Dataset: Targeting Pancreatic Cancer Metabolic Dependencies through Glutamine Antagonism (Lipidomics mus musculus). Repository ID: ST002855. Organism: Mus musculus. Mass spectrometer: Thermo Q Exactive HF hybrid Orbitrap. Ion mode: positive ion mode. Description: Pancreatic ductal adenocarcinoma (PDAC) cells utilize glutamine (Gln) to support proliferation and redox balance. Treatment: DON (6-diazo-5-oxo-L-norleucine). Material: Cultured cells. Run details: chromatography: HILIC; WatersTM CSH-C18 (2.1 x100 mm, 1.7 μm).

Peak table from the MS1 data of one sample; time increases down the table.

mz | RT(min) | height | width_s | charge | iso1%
537.9152 | 6.42 | 3.8e4 | 10 | 1 | 19
554.9057 | 6.42 | 2.4e4 | 9 | - | -
595.9425 | 6.42 | 1.8e4 | 9 | - | -
555.8893 | 6.44 | 1.3e5 | 12 | 1 | 16
578.9053 | 6.44 | 7.1e4 | 12 | 1 | 21
553.8939 | 6.44 | 2.8e4 | 10 | - | -
593.9423 | 6.44 | 1.5e4 | 20 | - | -
393.3336 | 6.46 | 1.0e5 | 7 | 1 | 26
538.8816 | 6.57 | 3.6e4 | 12 | - | -
537.9154 | 6.57 | 3.1e4 | 10 | 1 | 18
554.9059 | 6.57 | 1.8e4 | 10 | - | -
776.5801 | 6.57 | 1.6e4 | 8 | 1 | 35
453.4047 | 6.60 | 1.9e5 | 7 | 1 | 26
511.4582 | 6.60 | 1.6e5 | 7 | 1 | 29
475.3869 | 6.60 | 8.2e4 | 8 | 1 | 31
540.5100 | 6.60 | 3.9e4 | 7 | 1 | 41
554.5254 | 6.60 | 2.4e4 | 7 | 1 | 37
376.2973 | 6.60 | 2.1e4 | 7 | - | -
700.4914 | 6.60 | 1.6e4 | 12 | 1 | 54
396.3948 | 6.60 | 1.6e4 | 7 | - | -
796.6147 | 6.62 | 1.6e4 | 7 | - | -
650.4759 | 6.64 | 1.5e5 | 8 | 1 | 40
352.3573 | 6.64 | 7.4e4 | 7 | 1 | 21
672.4576 | 6.64 | 1.8e4 | 8 | 1 | 33
533.8846 | 6.66 | 5.3e4 | 5 | - | -
552.1967 | 6.66 | 2.2e4 | 31 | 1 | 40
673.5283 | 6.75 | 3.8e4 | 7 | 1 | 34
368.4249 | 6.81 | 5.3e4 | 16 | 1 | 29
593.9059 | 6.86 | 1.9e4 | 7 | - | -
402.3365 | 6.88 | 1.9e4 | 9 | 1 | 29
698.4734 | 6.90 | 2.8e4 | 13 | 1 | 38
550.4079 | 6.92 | 2.3e4 | 7 | - | -
812.5439 | 6.92 | 2.0e4 | 7 | - | -
752.5884 | 6.92 | 1.9e4 | 7 | 1 | 40
528.4260 | 6.92 | 1.8e4 | 8 | - | -
425.3388 | 6.95 | 5.2e4 | 7 | 1 | 33
540.4261 | 6.95 | 1.5e4 | 7 | - | -
368.1534 | 6.99 | 6.1e4 | 13 | 1 | 20
726.5071 | 7.01 | 2.8e4 | 9 | 1 | 42
555.8896 | 7.03 | 1.2e5 | 16 | - | -
